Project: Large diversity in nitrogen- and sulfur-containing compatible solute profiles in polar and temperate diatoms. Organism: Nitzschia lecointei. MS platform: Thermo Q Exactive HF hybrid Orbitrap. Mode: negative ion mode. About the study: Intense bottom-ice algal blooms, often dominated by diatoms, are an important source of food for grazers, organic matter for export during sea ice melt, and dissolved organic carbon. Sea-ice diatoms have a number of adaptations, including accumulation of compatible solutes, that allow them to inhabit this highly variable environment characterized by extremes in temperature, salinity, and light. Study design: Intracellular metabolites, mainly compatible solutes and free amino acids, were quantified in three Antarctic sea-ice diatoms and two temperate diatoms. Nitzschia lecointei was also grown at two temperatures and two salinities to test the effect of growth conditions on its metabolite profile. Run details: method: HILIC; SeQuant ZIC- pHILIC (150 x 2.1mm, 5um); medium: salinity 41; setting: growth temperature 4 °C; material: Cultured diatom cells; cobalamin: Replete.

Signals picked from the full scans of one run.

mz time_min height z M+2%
211.063 0.07 3.1e5 - -
100.003 0.08 7.1e5 - -
112.039 0.08 6.9e5 - -
164.082 0.08 6.5e5 - -
154.061 0.08 6.2e5 - -
165.041 0.08 6.2e5 - -
84.008 0.08 6.1e5 - -
115.920 0.08 6.0e5 - -
156.996 0.08 4.3e5 - -
121.028 0.08 4.3e5 - -
60.982 0.08 3.7e5 - -
63.991 0.08 3.1e5 - -
141.019 0.08 3.1e5 - -
102.019 0.08 1.7e5 - -
112.003 0.10 5.5e5 - -
87.019 0.10 5.5e5 - -
226.054 0.10 5.2e5 - -
99.008 0.10 5.1e5 - -
98.955 0.10 5.0e5 - -
94.992 0.10 4.5e5 - -
111.008 0.10 4.5e5 - -
93.033 0.10 4.5e5 - -
87.044 0.10 4.5e5 - -
123.008 0.10 4.2e5 - -
92.049 0.10 3.3e5 - -
89.023 0.10 3.1e5 - -
138.019 0.10 3.0e5 - -
146.024 0.10 2.6e5 - -
125.023 0.10 2.6e5 - -
139.003 0.10 2.3e5 - -
139.998 0.10 2.1e5 - -
113.023 0.10 2.1e5 - -
115.039 0.10 2.0e5 - -
95.013 0.10 1.9e5 - -
127.003 0.10 1.8e5 - -
172.007 0.10 1.8e5 - -
129.018 0.10 1.5e5 - -
228.070 0.10 1.4e5 - -
224.039 0.10 8.3e4 - -
137.023 0.10 8.1e4 - -
148.112 0.12 2.2e4 - -
120.056 0.15 7.0e5 - -
118.040 0.15 4.2e5 - -
131.035 0.15 4.0e5 - -
60.967 0.15 3.1e5 - -
60.869 0.16 3.5e5 - -
281.249 0.16 7.4e4 - -
128.034 0.18 3.1e5 - -
227.201 0.18 1.7e5 - -
129.055 0.18 1.1e5 - -
60.978 0.20 2.1e5 - -
227.505 0.20 1.6e5 - -
277.145 0.20 1.1e5 - -
129.091 0.20 8.4e4 - -
235.121 0.20 7.2e4 - -
283.630 0.24 6.7e4 - -
136.051 0.26 2.2e5 - -
169.098 0.26 8.4e4 - -
82.040 0.28 6.4e5 - -
105.045 0.28 3.4e5 - -
61.027 0.28 2.7e5 - -
130.040 0.28 2.7e5 - -
163.062 0.28 2.1e5 - -
121.051 0.28 2.1e5 - -
148.051 0.28 2.0e5 - -
61.037 0.28 1.4e5 - -
60.967 0.29 7.0e5 - -
60.957 0.29 3.0e5 - -
226.054 0.31 3.5e5 - -
206.163 0.31 8.5e4 - -
293.177 0.32 9.1e4 - -
227.501 0.34 1.7e5 - -
60.979 0.36 2.7e5 - -
60.980 0.36 2.3e5 - -
133.051 0.37 1.6e5 - -
60.869 0.39 4.2e5 - -
201.906 0.39 1.1e5 - -
167.057 0.39 1.0e5 - -
100.984 0.40 1.4e5 - -
213.074 0.42 2.4e5 - -
60.973 0.42 1.9e5 - -
227.498 0.42 1.9e5 - -
61.027 0.45 2.5e5 - -
61.005 0.45 2.0e5 - -
109.941 0.45 7.8e4 - -
195.905 0.50 1.5e5 - -
80.011 0.50 1.3e5 - -
206.163 0.50 9.2e4 - -
227.493 0.52 1.9e5 - -
87.019 0.52 1.1e5 - -
117.091 0.53 1.1e5 - -
105.045 0.55 2.6e5 - -
148.051 0.55 1.9e5 - -
61.011 0.55 1.4e5 - -
199.170 0.56 1.8e5 - -
115.039 0.56 1.5e5 - -
283.637 0.58 8.8e4 - -
194.905 0.59 6.1e5 - -
61.017 0.61 5.7e5 - -
239.140 0.61 1.5e5 - -
